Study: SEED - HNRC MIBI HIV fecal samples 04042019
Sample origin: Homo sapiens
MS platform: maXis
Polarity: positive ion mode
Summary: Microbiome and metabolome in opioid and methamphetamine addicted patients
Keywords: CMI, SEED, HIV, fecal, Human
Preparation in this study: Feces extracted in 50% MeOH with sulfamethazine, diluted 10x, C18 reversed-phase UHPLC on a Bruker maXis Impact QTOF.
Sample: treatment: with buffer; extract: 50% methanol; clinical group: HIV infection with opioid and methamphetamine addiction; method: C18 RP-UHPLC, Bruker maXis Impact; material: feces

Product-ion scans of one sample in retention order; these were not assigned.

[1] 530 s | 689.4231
mz_values: [121.0670, 147.0832, 233.1930, 234.1932, 277.2212, 333.2000, 363.1834, 686.9562, 687.4396, 689.4235]
intensity_values: [2, 2, 7, 2, 4, 2, 2, 2, 3, 100]

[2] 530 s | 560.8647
mz_values: [254.2134, 298.2411, 458.7890, 459.2937, 557.8663, 558.3511, 558.8590, 559.1398, 559.3598, 560.8630]
intensity_values: [4, 2, 10, 5, 2, 7, 2, 3, 2, 100]

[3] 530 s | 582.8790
mz_values: [480.8051, 580.3636, 580.8704, 581.3733, 582.8766]
intensity_values: [4, 9, 7, 100, 37]

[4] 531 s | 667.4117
mz_values: [121.0684, 133.0867, 147.0809, 165.0941, 233.1941, 277.2186, 333.1999, 355.2104, 363.1794, 667.4120]
intensity_values: [3, 2, 2, 3, 6, 4, 1, 2, 2, 100]

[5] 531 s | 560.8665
mz_values: [184.8876, 254.2134, 298.2428, 458.7862, 459.2883, 558.3546, 558.8539, 559.1453, 560.8677]
intensity_values: [3, 2, 4, 8, 3, 6, 5, 4, 100]

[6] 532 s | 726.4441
mz_values: [121.0650, 165.0931, 233.1926, 277.2249, 407.2132, 451.2380, 495.2664, 645.3937, 724.4709, 726.4440]
intensity_values: [2, 2, 5, 5, 2, 3, 3, 4, 5, 100]

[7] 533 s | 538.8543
mz_values: [184.8948, 282.2846, 436.7744, 537.2838, 537.3478, 538.8539]
intensity_values: [5, 8, 6, 4, 100, 38]

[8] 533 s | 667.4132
mz_values: [121.0655, 133.0872, 233.1940, 277.1531, 277.2225, 311.1871, 524.5094, 665.4354, 667.4137]
intensity_values: [5, 4, 10, 3, 7, 4, 5, 3, 100]

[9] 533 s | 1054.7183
mz_values: [89.0657, 254.2153, 255.2216, 298.2449, 682.4070, 1033.7257, 1050.7180, 1054.7175]
intensity_values: [1, 8, 2, 2, 1, 2, 2, 100]

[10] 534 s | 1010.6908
mz_values: [254.2158, 255.2175, 277.2201, 298.2428, 299.2434, 300.2493, 807.5404, 989.7102, 990.7181, 1010.6920]
intensity_values: [5, 2, 1, 1, 1, 1, 1, 1, 1, 100]

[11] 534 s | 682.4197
mz_values: [165.0923, 233.1942, 277.2203, 363.1828, 407.2096, 451.2346, 495.2648, 645.3989, 679.9426, 682.4193]
intensity_values: [3, 8, 5, 2, 3, 4, 2, 3, 2, 100]

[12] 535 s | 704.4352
mz_values: [121.0661, 177.0938, 233.1928, 277.2199, 451.2381, 623.3793, 625.3869, 667.4207, 667.9170, 704.4329]
intensity_values: [5, 4, 7, 9, 6, 7, 5, 4, 5, 100]

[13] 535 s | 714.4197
mz_values: [233.1927, 277.2194, 626.4074, 669.4269, 682.4228, 682.9276, 683.4215, 711.4329, 712.9166, 714.4180]
intensity_values: [4, 5, 3, 6, 11, 10, 6, 3, 4, 100]

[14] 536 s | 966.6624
mz_values: [254.2150, 255.2189, 298.2434, 299.2444, 945.6833, 946.6865, 947.6970, 966.6646]
intensity_values: [4, 2, 1, 1, 2, 1, 1, 100]

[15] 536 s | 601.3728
mz_values: [121.0671, 147.0826, 165.0928, 184.8940, 233.1945, 277.2198, 407.2179, 451.2381, 598.4618, 601.3726]
intensity_values: [1, 1, 1, 1, 2, 2, 1, 1, 1, 100]

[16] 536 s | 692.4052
mz_values: [121.0686, 149.0974, 277.2222, 355.2654, 356.2726, 660.4093, 660.9083, 669.4337, 690.4034, 692.4050]
intensity_values: [3, 5, 5, 9, 5, 9, 14, 7, 5, 100]

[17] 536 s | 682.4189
mz_values: [121.0672, 133.0882, 209.1177, 233.1858, 277.2227, 407.2122, 645.3977, 682.4185]
intensity_values: [5, 7, 4, 3, 9, 4, 3, 100]

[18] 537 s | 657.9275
mz_values: [121.0666, 133.0885, 147.0827, 165.0930, 233.1954, 277.2238, 407.2076, 408.2137, 451.2388, 657.9282]
intensity_values: [53, 25, 31, 45, 100, 57, 45, 26, 81, 25]

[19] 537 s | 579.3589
mz_values: [80.9492, 121.0670, 147.0817, 165.0929, 233.1921, 234.1946, 277.2230, 311.1909, 451.2373, 579.3577]
intensity_values: [1, 3, 1, 2, 3, 1, 2, 1, 1, 100]

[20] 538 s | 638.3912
mz_values: [121.0678, 147.0827, 184.8929, 233.1940, 277.2224, 363.1862, 407.2093, 451.2400, 601.8671, 638.3926]
intensity_values: [1, 1, 1, 5, 2, 2, 3, 2, 1, 100]

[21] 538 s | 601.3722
mz_values: [103.0429, 233.1935, 234.2001, 277.2230, 407.2139, 408.2148, 451.2376, 598.4553, 599.4400, 601.3743]
intensity_values: [3, 6, 3, 4, 3, 3, 3, 4, 3, 100]

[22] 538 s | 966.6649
mz_values: [117.0906, 245.0764, 254.2184, 255.2187, 298.2439, 342.2771, 430.3270, 945.6797, 963.6401, 966.6649]
intensity_values: [1, 1, 5, 1, 2, 1, 1, 2, 1, 100]

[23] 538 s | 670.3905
mz_values: [233.1943, 581.3691, 625.4062, 638.3915, 638.9093, 639.3995, 651.4039, 667.8832, 668.3978, 670.3925]
intensity_values: [6, 4, 3, 8, 6, 6, 3, 5, 4, 100]

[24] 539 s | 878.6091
mz_values: [254.2152, 255.2178, 298.2409, 675.4595, 857.6346, 858.6287, 878.6099]
intensity_values: [3, 2, 1, 1, 1, 1, 100]

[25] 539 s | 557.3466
mz_values: [184.8935, 233.1939, 277.2181, 440.2444, 451.2390, 507.2968, 557.3442]
intensity_values: [1, 3, 1, 1, 1, 1, 100]

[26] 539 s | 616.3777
mz_values: [133.0875, 165.0928, 233.1938, 277.2173, 451.2378, 476.0008, 477.9979, 540.0162, 558.0255, 616.3776]
intensity_values: [3, 3, 3, 3, 3, 4, 5, 14, 6, 100]

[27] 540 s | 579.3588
mz_values: [80.9496, 89.0614, 121.0671, 133.0904, 158.9629, 165.0962, 233.1930, 277.2159, 576.8958, 579.3553]
intensity_values: [4, 4, 7, 8, 4, 5, 5, 8, 5, 100]

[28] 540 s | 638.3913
mz_values: [407.2052, 451.2370, 599.4471, 635.1495, 636.1523, 638.3907]
intensity_values: [7, 4, 5, 9, 4, 100]

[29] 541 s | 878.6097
mz_values: [254.2155, 255.2190, 298.2425, 675.4624, 857.6348, 858.6336, 878.6099]
intensity_values: [3, 2, 1, 1, 1, 1, 100]

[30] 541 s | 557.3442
mz_values: [121.0672, 184.8918, 509.2445, 557.3460]
intensity_values: [2, 3, 2, 100]

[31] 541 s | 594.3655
mz_values: [121.0686, 147.0838, 165.0953, 184.8938, 233.1932, 277.2200, 407.2064, 538.3297, 539.2949, 594.3640]
intensity_values: [2, 1, 1, 2, 3, 2, 2, 1, 1, 100]

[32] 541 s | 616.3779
mz_values: [292.9210, 331.9574, 393.9761, 413.9836, 455.9934, 476.0046, 477.9967, 540.0134, 558.0204, 616.3763]
intensity_values: [5, 7, 12, 6, 8, 16, 22, 44, 25, 100]

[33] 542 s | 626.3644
mz_values: [478.9981, 540.0131, 541.0197, 559.0336, 623.0408, 624.0422, 626.3658]
intensity_values: [4, 4, 9, 5, 100, 28, 45]

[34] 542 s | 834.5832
mz_values: [254.2155, 255.2193, 813.6105, 814.6035, 834.5831]
intensity_values: [2, 1, 1, 1, 100]

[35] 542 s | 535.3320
mz_values: [121.0663, 184.8915, 233.1966, 282.2785, 361.1927, 495.3050, 496.3069, 535.3289]
intensity_values: [6, 8, 5, 11, 7, 28, 11, 100]

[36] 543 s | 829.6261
mz_values: [254.2147, 255.2186, 298.2422, 342.2679, 386.2968, 630.4305, 631.4366, 812.5996, 813.6027, 814.6058]
intensity_values: [100, 18, 22, 5, 5, 14, 7, 32, 19, 6]

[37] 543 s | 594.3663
mz_values: [147.0832, 242.8500, 538.3062, 594.3644]
intensity_values: [7, 5, 4, 100]

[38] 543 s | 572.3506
mz_values: [89.0625, 121.0640, 233.1945, 277.2212, 339.1965, 493.3275, 514.3588, 535.8324, 537.3530, 572.3507]
intensity_values: [2, 2, 3, 2, 4, 2, 3, 2, 2, 100]

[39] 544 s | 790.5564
mz_values: [254.2163, 255.2175, 790.5559]
intensity_values: [1, 1, 100]

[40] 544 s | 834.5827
mz_values: [254.2138, 255.2185, 814.5945, 834.5825]
intensity_values: [2, 1, 1, 100]

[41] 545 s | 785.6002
mz_values: [254.2150, 255.2186, 277.2203, 298.2421, 342.2701, 586.4040, 587.4084, 768.5734, 769.5743, 770.5842]
intensity_values: [100, 16, 5, 18, 4, 19, 8, 30, 16, 5]

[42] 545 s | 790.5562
mz_values: [254.2137, 255.2173, 790.5557]
intensity_values: [2, 1, 100]

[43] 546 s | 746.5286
mz_values: [254.2152, 255.2191, 746.5289]
intensity_values: [1, 1, 100]

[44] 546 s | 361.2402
mz_values: [184.8907, 361.2398]
intensity_values: [15, 100]

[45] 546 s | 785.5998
mz_values: [254.2151, 255.2175, 298.2427, 586.4005, 587.4049, 768.5727, 769.5736, 783.5153]
intensity_values: [100, 17, 21, 17, 10, 27, 14, 53]

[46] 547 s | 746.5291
mz_values: [254.2129, 493.3225, 746.5286]
intensity_values: [1, 1, 100]

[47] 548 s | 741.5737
mz_values: [254.2154, 255.2194, 298.2431, 542.3765, 543.3807, 724.5445, 725.5450]
intensity_values: [100, 14, 15, 20, 6, 20, 9]

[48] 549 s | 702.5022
mz_values: [449.2937, 702.5016]
intensity_values: [1, 100]

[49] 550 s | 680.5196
mz_values: [142.9456, 233.1959, 254.2166, 255.2186, 298.2421, 386.2195, 498.3494, 499.3477, 568.3876, 680.5117]
intensity_values: [5, 7, 100, 22, 19, 8, 42, 13, 8, 6]

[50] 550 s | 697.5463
mz_values: [254.2152, 255.2195, 298.2419, 299.2475, 386.2247, 498.3506, 499.3539, 568.3980, 680.5225, 681.5244]
intensity_values: [100, 19, 20, 6, 6, 28, 11, 8, 19, 10]

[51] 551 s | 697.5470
mz_values: [254.2151, 255.2168, 298.2431, 386.2283, 449.2972, 498.3478, 499.3567, 680.5187, 681.5288, 695.4557]
intensity_values: [100, 19, 14, 10, 8, 32, 10, 16, 7, 8]

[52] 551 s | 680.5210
mz_values: [254.2153, 255.2197, 277.2156, 298.2417, 299.2422, 386.2142, 498.3469, 499.3588, 677.5269, 680.5267]
intensity_values: [100, 15, 6, 24, 5, 7, 32, 8, 8, 7]

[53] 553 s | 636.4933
mz_values: [233.1933, 254.2142, 255.2179, 298.2435, 342.1957, 343.1975, 454.3220, 455.3256, 524.3695, 634.1551]
intensity_values: [5, 100, 16, 18, 15, 5, 49, 13, 5, 7]

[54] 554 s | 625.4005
mz_values: [477.9971, 540.0140, 622.0374, 623.0421, 625.4014]
intensity_values: [4, 12, 100, 26, 10]

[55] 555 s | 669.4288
mz_values: [80.9491, 184.8924, 669.4263]
intensity_values: [3, 3, 100]

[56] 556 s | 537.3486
mz_values: [184.8916, 281.3011, 282.2817, 283.2892, 299.3079, 497.2884, 535.3414, 537.3480]
intensity_values: [5, 1, 10, 4, 2, 2, 2, 100]

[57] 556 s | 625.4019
mz_values: [477.9960, 540.0135, 558.0249, 622.0379, 623.0404, 625.3995]
intensity_values: [4, 12, 4, 100, 25, 9]

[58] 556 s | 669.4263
mz_values: [242.8491, 357.2823, 667.4942, 669.4301]
intensity_values: [2, 5, 2, 100]

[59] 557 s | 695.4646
mz_values: [128.9591, 321.2429, 693.5264, 695.4589]
intensity_values: [4, 6, 6, 100]

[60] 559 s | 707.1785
mz_values: [223.0679, 225.0581, 283.0517, 285.0127, 286.0107, 355.0750, 356.0732, 357.0711, 361.0379, 707.1804]
intensity_values: [4, 4, 4, 5, 4, 6, 7, 7, 4, 100]

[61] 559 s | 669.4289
mz_values: [147.0677, 239.0971, 311.2822, 341.0262, 342.0265, 355.2657, 357.2856, 358.2858, 359.0361, 669.4275]
intensity_values: [4, 5, 3, 8, 6, 13, 12, 4, 11, 100]

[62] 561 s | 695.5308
mz_values: [395.2645, 625.4123, 693.4537, 693.5185, 695.5317]
intensity_values: [3, 2, 2, 4, 100]

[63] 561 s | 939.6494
mz_values: [227.2031, 939.6497]
intensity_values: [6, 100]

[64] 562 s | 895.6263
mz_values: [227.2026, 228.2071, 242.8514, 891.6672, 892.6705, 895.6237]
intensity_values: [3, 3, 1, 1, 2, 100]

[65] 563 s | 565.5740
mz_values: [281.2995, 282.2832, 283.2862, 299.3084, 300.3171, 309.3304, 310.3146, 311.3169, 327.3402, 565.5729]
intensity_values: [9, 89, 11, 17, 6, 19, 100, 27, 21, 9]

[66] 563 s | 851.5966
mz_values: [227.2043, 228.2073, 278.2241, 342.7835, 847.6558, 848.5588, 848.6531, 851.5974]
intensity_values: [3, 2, 1, 1, 1, 1, 1, 100]

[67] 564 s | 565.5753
mz_values: [184.8917, 281.2996, 282.2833, 283.2854, 299.3096, 309.3311, 310.3149, 311.3186, 327.3394, 565.5739]
intensity_values: [7, 21, 98, 18, 28, 24, 100, 23, 30, 9]

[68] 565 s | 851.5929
mz_values: [108.0880, 226.9589, 227.2037, 342.7795, 847.6341, 848.6569, 849.6432, 851.5971]
intensity_values: [1, 1, 3, 1, 1, 1, 1, 100]

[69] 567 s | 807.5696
mz_values: [227.2026, 228.2061, 804.6255, 807.5686]
intensity_values: [2, 1, 1, 100]

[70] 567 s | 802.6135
mz_values: [227.2032, 228.2087, 277.2204, 802.6127]
intensity_values: [100, 19, 6, 15]

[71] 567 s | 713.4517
mz_values: [90.9788, 184.8876, 414.3087, 587.5500, 711.1726, 711.4915, 713.4533]
intensity_values: [3, 3, 5, 4, 4, 7, 100]

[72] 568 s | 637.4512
mz_values: [184.8914, 242.8478, 601.4266, 634.1515, 635.1573, 635.4757, 637.4517]
intensity_values: [9, 8, 7, 7, 15, 8, 100]

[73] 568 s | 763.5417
mz_values: [227.2034, 228.2056, 763.5431]
intensity_values: [2, 1, 100]

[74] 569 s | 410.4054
mz_values: [210.2243, 228.2351, 229.2401]
intensity_values: [15, 100, 10]

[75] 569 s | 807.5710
mz_values: [216.9300, 227.2057, 342.7723, 805.6074, 807.5699]
intensity_values: [1, 2, 2, 1, 100]

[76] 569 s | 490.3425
mz_values: [184.8899, 208.0471, 381.1910, 490.3410]
intensity_values: [11, 18, 5, 100]

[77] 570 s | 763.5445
mz_values: [227.2028, 228.2066, 277.2163, 763.5435]
intensity_values: [3, 1, 1, 100]

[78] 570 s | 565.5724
mz_values: [281.2988, 282.2828, 283.2859, 299.3092, 300.3109, 309.3281, 310.3149, 311.3183, 327.3424, 565.5741]
intensity_values: [23, 97, 28, 30, 9, 19, 100, 23, 28, 10]

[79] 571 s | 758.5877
mz_values: [165.0960, 227.2035, 228.2047, 476.2827, 756.5224, 758.5868]
intensity_values: [4, 100, 9, 5, 5, 18]

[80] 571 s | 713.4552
mz_values: [227.2034, 228.2076, 264.2713, 277.2193, 339.2745, 414.3041, 415.3056, 713.4536]
intensity_values: [100, 9, 11, 4, 6, 21, 4, 61]

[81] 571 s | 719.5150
mz_values: [227.2026, 264.2746, 518.4964, 719.5162]
intensity_values: [1, 2, 1, 100]

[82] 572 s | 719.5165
mz_values: [227.2018, 228.2081, 264.2717, 719.5164]
intensity_values: [1, 1, 1, 100]

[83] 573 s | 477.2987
mz_values: [80.9473, 184.8937, 253.0453, 254.0501, 307.1150, 309.1085, 310.1173, 365.1742, 366.1753, 474.3486]
intensity_values: [5, 19, 100, 7, 6, 43, 12, 44, 6, 5]

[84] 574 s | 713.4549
mz_values: [121.0652, 227.2013, 228.2067, 264.2714, 340.2771, 414.3073, 415.3134, 587.5543, 713.4521]
intensity_values: [3, 29, 5, 3, 3, 12, 3, 5, 100]

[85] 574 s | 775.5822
mz_values: [284.8176, 413.1953, 488.2881, 719.5300, 720.5427, 729.4677, 730.4722, 731.4834, 732.4830, 775.5790]
intensity_values: [6, 7, 6, 26, 10, 6, 6, 5, 10, 100]

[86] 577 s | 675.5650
mz_values: [149.1347, 195.1399, 215.1808, 229.1998, 265.2566, 283.2660, 311.2763, 339.2729, 357.2840, 358.2862]
intensity_values: [7, 7, 6, 6, 5, 8, 8, 12, 100, 27]

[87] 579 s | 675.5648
mz_values: [149.1343, 163.1502, 221.1586, 229.1622, 275.2017, 299.2632, 339.2729, 355.2656, 357.2819, 358.2893]
intensity_values: [9, 8, 9, 9, 9, 11, 22, 13, 100, 22]

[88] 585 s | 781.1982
mz_values: [268.3080, 285.0181, 286.0124, 299.0709, 310.3227, 355.0764, 356.0739, 357.0718, 429.0941, 781.1956]
intensity_values: [7, 6, 6, 7, 16, 20, 13, 12, 6, 100]

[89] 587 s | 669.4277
mz_values: [184.8894, 283.2668, 414.3066, 667.4332, 669.4269]
intensity_values: [1, 2, 3, 1, 100]

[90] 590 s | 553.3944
mz_values: [80.9486, 196.8660, 285.0141, 313.1848, 314.1852, 315.1823, 550.6370, 551.3693, 551.6403, 553.3939]
intensity_values: [6, 6, 6, 100, 13, 12, 67, 7, 40, 49]

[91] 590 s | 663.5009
mz_values: [128.0333, 133.0867, 184.8925, 284.8168, 421.2752, 422.2739, 576.4671, 577.4781, 645.4873, 663.4993]
intensity_values: [4, 4, 6, 3, 21, 3, 8, 4, 5, 100]

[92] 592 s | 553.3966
mz_values: [184.8930, 263.2057, 281.0533, 299.0637, 313.1833, 314.1900, 315.1830, 550.6342, 551.6436, 553.3930]
intensity_values: [12, 7, 6, 5, 100, 12, 5, 51, 31, 33]

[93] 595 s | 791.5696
mz_values: [187.0373, 342.7723, 402.7390, 625.4300, 625.4901, 789.5174, 791.5735]
intensity_values: [4, 3, 3, 4, 4, 4, 100]

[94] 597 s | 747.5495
mz_values: [669.4276, 747.5479]
intensity_values: [2, 100]

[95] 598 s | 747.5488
mz_values: [198.8627, 216.9208, 256.2432, 342.7780, 581.3713, 626.4282, 633.1503, 669.4190, 745.4899, 747.5456]
intensity_values: [4, 6, 4, 9, 4, 4, 4, 4, 4, 100]

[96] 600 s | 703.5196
mz_values: [254.8230, 267.0050, 355.0720, 700.4948, 703.5184]
intensity_values: [2, 3, 2, 3, 100]

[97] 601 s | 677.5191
mz_values: [90.9795, 242.8539, 435.2790, 590.4854, 591.4944, 659.4945, 675.5174, 677.5179]
intensity_values: [5, 5, 4, 11, 5, 4, 6, 100]

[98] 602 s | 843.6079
mz_values: [269.2484, 307.2686, 309.2751, 342.7795, 843.6064]
intensity_values: [4, 2, 2, 2, 100]

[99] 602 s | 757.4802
mz_values: [182.8952, 757.4781]
intensity_values: [4, 100]

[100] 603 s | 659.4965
mz_values: [80.9485, 184.8914, 206.8982, 218.9217, 617.3871, 625.4218, 626.4349, 627.4403, 656.4429, 659.4935]
intensity_values: [3, 6, 3, 3, 3, 14, 5, 6, 4, 100]
